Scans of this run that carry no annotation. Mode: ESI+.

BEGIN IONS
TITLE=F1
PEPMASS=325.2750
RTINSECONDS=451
85.1093 11
95.0826 8
97.0985 6
129.9375 7
133.1010 8
135.1187 8
160.0002 10
179.1796 7
216.9663 4
250.1709 7
256.9608 7
259.7804 5
264.8376 3
267.2609 1
278.1513 10
282.2863 5
292.6926 8
298.2273 6
309.2704 5
310.3486 7
315.1038 3
322.0829 4
322.1900 5
323.2618 5
323.3012 2
325.2712 100
END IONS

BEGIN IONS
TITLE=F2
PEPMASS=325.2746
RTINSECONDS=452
83.0885 9
111.1151 6
158.9680 7
195.1701 11
225.1869 8
245.2253 10
284.9660 6
291.2654 10
291.2891 5
298.1176 4
300.1574 2
325.2704 100
END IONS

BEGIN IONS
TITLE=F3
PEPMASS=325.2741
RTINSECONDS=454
80.9685 15
107.0976 27
135.0588 19
161.1245 23
243.0597 18
298.2485 10
309.2780 13
325.2721 100
END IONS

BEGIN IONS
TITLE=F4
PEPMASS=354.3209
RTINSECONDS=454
79.0189 34
89.0457 23
93.0689 23
99.0664 34
100.1184 37
103.0631 34
109.0993 18
123.1217 15
135.0542 25
147.0847 32
167.1402 28
220.9352 34
233.2296 18
241.9881 34
247.2606 27
295.0867 33
295.2815 19
303.6793 4
313.2916 21
314.2612 32
331.3049 100
332.2984 32
332.3257 30
336.2930 26
338.2252 16
338.3203 10
338.3459 26
341.2275 26
344.2393 15
350.1874 26
352.3233 18
352.4166 35
354.3202 87
END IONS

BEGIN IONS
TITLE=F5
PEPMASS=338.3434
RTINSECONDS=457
114.0865 56
135.1140 73
215.7960 51
270.9803 67
302.9686 57
305.1987 56
305.7479 78
321.3230 46
322.3259 54
338.3472 100
END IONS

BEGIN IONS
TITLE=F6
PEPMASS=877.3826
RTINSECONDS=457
158.9659 24
226.9583 27
235.1344 25
313.2148 18
352.3375 22
382.3694 21
415.2287 20
418.3471 23
425.2911 15
426.2802 17
430.9330 25
449.2021 26
455.2374 16
456.8216 18
458.1318 29
498.1774 17
529.2947 21
540.8854 19
550.1339 18
647.6553 16
689.4484 15
718.7524 17
722.0941 18
793.4449 21
808.5414 17
823.2094 22
825.3735 24
834.3514 16
847.4085 20
847.5128 22
873.0627 16
873.5555 27
874.5621 100
875.0913 16
875.5385 40
875.6033 25
END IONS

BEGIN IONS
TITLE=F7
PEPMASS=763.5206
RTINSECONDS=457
90.9720 12
147.0482 15
157.0928 14
158.9629 15
226.9541 15
246.9943 12
251.1060 18
282.1861 15
360.3228 11
382.2605 12
382.3927 14
405.3188 14
405.3549 15
406.3285 19
425.2747 13
474.2865 14
578.5366 13
628.8687 16
654.7760 17
671.0958 18
688.5139 14
697.1569 11
710.7235 11
721.0844 15
722.2812 15
743.4458 12
752.9552 22
759.2334 12
759.4932 26
760.0612 14
760.4944 85
760.5822 14
760.9767 11
761.4271 18
761.4940 45
763.5138 100
END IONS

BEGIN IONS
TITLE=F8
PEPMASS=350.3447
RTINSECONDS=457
189.9868 46
198.1851 27
216.9194 29
249.1150 27
251.2384 28
263.1153 31
275.1971 41
277.0975 38
291.8391 5
325.1921 16
329.9616 15
334.9697 21
348.2614 37
350.3432 100
END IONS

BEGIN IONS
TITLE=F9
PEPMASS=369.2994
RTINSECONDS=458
118.1476 2
120.0882 12
127.0786 11
199.0258 10
221.2702 8
233.1287 11
235.2287 10
253.1048 11
271.1635 9
278.7419 10
289.2827 12
301.2142 16
302.2211 8
307.2484 9
307.7296 14
308.1624 19
329.0588 3
349.2195 20
351.2964 9
355.0677 6
367.2035 8
367.2810 13
367.4131 9
369.2985 100
END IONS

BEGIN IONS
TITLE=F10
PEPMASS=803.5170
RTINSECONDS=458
87.0616 35
158.9653 20
166.0897 28
169.0815 20
223.1499 27
226.9480 24
283.2661 20
284.2678 21
297.1599 24
311.3022 27
350.3391 24
358.3131 21
418.3061 22
420.8686 21
423.2753 26
445.2397 31
451.3034 20
491.9287 24
544.3922 24
619.2296 28
622.4110 21
723.3876 24
725.4431 28
746.3983 21
752.8292 32
755.3578 21
757.4474 23
760.9711 28
761.5363 23
768.9527 24
778.9509 22
781.4841 38
795.4400 27
801.1324 26
801.9714 28
803.5151 100
END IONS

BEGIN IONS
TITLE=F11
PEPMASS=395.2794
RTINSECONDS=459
89.0586 10
127.1235 9
194.1654 7
230.1865 7
255.1657 8
272.2652 8
299.2998 7
307.2903 4
325.2602 3
332.3104 6
340.2318 11
344.0984 11
348.2168 10
350.3466 7
353.2924 10
354.2140 5
354.2888 10
371.1167 7
393.2097 8
393.3082 8
395.2781 100
END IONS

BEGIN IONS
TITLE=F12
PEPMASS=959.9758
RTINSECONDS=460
222.0313 57
313.2177 67
320.8525 49
352.2142 49
386.8587 62
395.2748 61
409.0108 75
429.2665 61
435.1419 64
437.1908 61
443.2613 77
456.2520 54
459.1710 84
496.7799 77
523.2281 52
555.9194 75
568.3918 61
630.6553 59
647.4324 62
687.3192 52
695.7186 62
710.6544 51
735.5223 57
737.1035 66
746.4529 75
789.0251 52
822.8040 56
845.4930 56
881.8406 56
913.6432 52
914.4189 57
921.6985 80
922.6105 95
932.5991 62
956.4800 67
959.9644 100
END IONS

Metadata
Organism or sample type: Homo sapiens
Acquired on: maXis
Sample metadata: clinical group: healthy; method: C18 reverse phase, ESI positive, maXis; material: hand skin swab; extract: ethanol-water (1:1)
Data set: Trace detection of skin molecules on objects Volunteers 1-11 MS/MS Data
